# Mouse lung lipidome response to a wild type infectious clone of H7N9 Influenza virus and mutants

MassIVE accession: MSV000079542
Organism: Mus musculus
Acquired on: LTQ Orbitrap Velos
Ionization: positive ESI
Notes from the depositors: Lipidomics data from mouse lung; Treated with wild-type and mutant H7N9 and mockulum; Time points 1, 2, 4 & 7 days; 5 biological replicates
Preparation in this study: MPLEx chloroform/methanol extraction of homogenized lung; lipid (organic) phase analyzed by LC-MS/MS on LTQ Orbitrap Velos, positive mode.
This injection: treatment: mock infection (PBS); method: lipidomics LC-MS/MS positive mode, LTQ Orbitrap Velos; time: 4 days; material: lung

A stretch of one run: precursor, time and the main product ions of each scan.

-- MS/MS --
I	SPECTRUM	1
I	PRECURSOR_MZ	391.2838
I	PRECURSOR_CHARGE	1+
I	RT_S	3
113.0273  39; 148.9262  100; 166.9330  25; 260.9226  25; 279.0895  92;
373.2751  5

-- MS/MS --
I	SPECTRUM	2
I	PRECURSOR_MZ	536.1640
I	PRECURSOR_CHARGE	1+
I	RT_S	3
147.0656  5; 149.0450  59; 167.0555  12; 221.0844  12; 223.0635  10;
225.0433  4; 239.0952  6; 281.0514  84; 299.0620  100; 326.9656  7;
341.0177  10; 344.9764  22; 359.0288  15; 415.0370  47

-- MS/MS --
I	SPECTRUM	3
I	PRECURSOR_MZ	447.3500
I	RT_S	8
85.1172  10; 99.0975  8; 141.0951  48; 149.0385  4; 289.1354  56;
307.2394  33; 384.1639  4; 401.9737  5; 429.3879  7; 431.0364  100

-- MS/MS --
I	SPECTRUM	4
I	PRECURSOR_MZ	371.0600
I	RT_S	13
111.0996  5; 128.9821  38; 147.0755  28; 241.0965  29; 259.1874  100;
285.1801  4; 300.2072  6; 326.1412  9; 327.2503  5; 328.2898  11;
329.0623  12; 344.1458  4; 352.6653  9; 353.4118  17; 354.1800  6;
355.1707  59

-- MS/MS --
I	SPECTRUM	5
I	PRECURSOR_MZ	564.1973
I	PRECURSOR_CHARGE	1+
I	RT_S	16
185.0558  15; 261.2784  25; 300.6837  15; 305.3104  17; 323.2690  19;
387.0353  20; 424.2636  15; 445.3243  23; 450.2518  24; 465.3575  26;
476.1325  42; 477.2542  23; 483.3930  23; 492.3529  39; 493.1689  17;
500.4635  35; 501.2494  16; 504.2331  15; 508.3890  22; 519.6572  58;
520.8579  92; 522.2355  25; 528.7065  25; 537.5623  26; 546.4521  74;
547.4724  100; 549.0339  33; 553.5300  16

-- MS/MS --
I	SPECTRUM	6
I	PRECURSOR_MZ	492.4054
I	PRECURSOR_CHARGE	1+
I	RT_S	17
407.0121  5; 411.0917  5; 421.2775  5; 432.6551  5; 447.3723  100;
448.8725  16; 456.0312  5; 465.2617  6; 474.1924  16; 475.0969  5;
475.9737  4

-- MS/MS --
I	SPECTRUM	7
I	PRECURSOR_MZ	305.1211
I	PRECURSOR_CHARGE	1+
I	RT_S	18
128.9841  11; 136.9208  35; 139.1535  9; 144.0730  10; 168.0006  15;
179.1962  17; 189.1128  10; 193.0131  10; 217.2375  15; 218.1623  7;
219.0661  60; 220.1816  22; 234.1580  100; 243.1460  12; 245.0611  49;
247.2244  28; 254.1544  14; 259.2367  48; 260.1332  35; 261.1276  25;
262.2340  63; 263.1509  19; 264.0195  20; 269.3285  13; 275.2761  9;
278.9941  11; 287.1953  92; 288.3076  58

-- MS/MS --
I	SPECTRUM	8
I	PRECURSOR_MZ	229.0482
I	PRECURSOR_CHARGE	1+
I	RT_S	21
87.8985  4; 103.0531  7; 117.0069  5; 137.0269  4; 144.0283  6;
147.0524  5; 154.0236  5; 155.0268  5; 156.9167  34; 159.0173  5;
168.9301  43; 171.1328  5; 173.1224  7; 183.0387  8; 184.8127  43;
186.0041  8; 187.1913  10; 188.0526  25; 201.1032  10; 210.1625  15;
211.1854  26; 212.0857  100; 218.9482  5

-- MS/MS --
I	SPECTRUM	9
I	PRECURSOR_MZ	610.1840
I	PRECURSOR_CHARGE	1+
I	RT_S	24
149.0449  17; 221.0843  25; 239.0950  12; 266.9998  4; 281.0513  15;
285.0098  29; 299.0618  19; 344.9757  5; 355.0699  100; 400.9850  12;
415.0370  10; 418.9960  6

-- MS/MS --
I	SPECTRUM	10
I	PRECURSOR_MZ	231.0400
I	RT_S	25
141.9833  3; 142.9912  12; 146.0349  2; 155.9992  12; 159.0065  2;
161.0018  49; 171.0225  10; 187.0416  3; 187.0619  7; 189.0330  17;
197.0127  2; 199.0285  12; 229.0481  2; 231.0438  100

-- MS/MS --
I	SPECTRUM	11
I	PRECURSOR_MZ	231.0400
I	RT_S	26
117.9497  5; 127.0906  6; 146.0211  8; 159.0310  15; 168.9934  6;
170.9917  56; 173.9897  5; 186.1902  9; 187.1397  35; 190.0334  83;
199.1016  7; 203.0496  5; 213.1204  44; 214.0611  100

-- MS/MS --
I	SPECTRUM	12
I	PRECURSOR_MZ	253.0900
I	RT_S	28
99.0253  4; 123.0353  8; 141.1333  6; 147.0619  4; 161.0174  6;
175.0327  7; 177.0079  6; 182.1679  10; 192.9136  6; 195.1303  13;
197.1734  16; 207.1744  9; 209.0560  9; 210.0656  10; 211.0467  7;
212.0092  6; 217.1938  34; 235.2002  100; 236.1956  8; 251.0099  4
